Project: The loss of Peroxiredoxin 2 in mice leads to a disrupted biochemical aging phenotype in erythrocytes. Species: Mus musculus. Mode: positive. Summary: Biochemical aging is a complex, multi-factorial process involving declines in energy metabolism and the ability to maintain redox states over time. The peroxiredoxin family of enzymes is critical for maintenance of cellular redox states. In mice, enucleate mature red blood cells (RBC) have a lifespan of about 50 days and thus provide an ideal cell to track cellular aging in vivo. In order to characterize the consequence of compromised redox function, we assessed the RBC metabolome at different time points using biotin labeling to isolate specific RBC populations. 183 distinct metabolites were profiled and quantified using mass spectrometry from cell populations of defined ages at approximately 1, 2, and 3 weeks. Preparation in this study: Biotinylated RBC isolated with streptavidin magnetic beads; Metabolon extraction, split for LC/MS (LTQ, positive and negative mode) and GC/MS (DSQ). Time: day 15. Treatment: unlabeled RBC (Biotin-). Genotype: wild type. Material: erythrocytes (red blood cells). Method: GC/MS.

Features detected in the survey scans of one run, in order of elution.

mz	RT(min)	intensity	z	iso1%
131.1	6.42	7.6e4	-	-
141.4	6.43	2.7e5	-	-
216.2	6.43	1.6e5	-	-
170.1	6.43	7.7e4	-	-
145.4	6.43	6.5e4	-	-
96.2	6.43	6.5e4	-	-
66.2	6.43	5.8e4	-	-
221.2	6.44	5.8e4	-	-
224.2	6.45	1.3e5	-	-
209.4	6.45	7.6e4	-	-
56.2	6.45	1.4e5	-	-
428.9	6.45	1.2e5	1	26
342.2	6.45	8.7e4	-	-
325.1	6.45	7.1e4	-	-
96.8	6.45	7.1e4	-	-
68.0	6.45	6.0e4	-	-
341.1	6.46	2.1e5	-	-
74.1	6.46	1.5e5	-	-
429.2	6.46	1.0e5	-	-
339.7	6.46	7.6e4	-	-
58.1	6.46	6.7e4	-	-
98.1	6.46	9.3e4	-	-
71.2	6.48	7.9e4	-	-
133.1	6.49	9.2e4	-	-
57.2	6.49	6.3e4	-	-
72.2	6.49	1.4e5	-	-
248.2	6.49	1.1e5	-	-
95.9	6.49	7.9e4	-	-
173.3	6.49	7.5e4	-	-
86.1	6.49	5.9e4	-	-
175.1	6.49	9.3e4	-	-
193.1	6.52	6.1e4	-	-
69.1	6.54	1.3e5	-	-
148.1	6.54	1.2e5	-	-
205.1	6.54	6.2e4	-	-
191.3	6.55	1.3e5	-	-
131.1	6.55	7.7e4	-	-
119.1	6.56	6.3e4	-	-
120.1	6.56	6.1e4	-	-
145.5	6.57	5.7e4	-	-
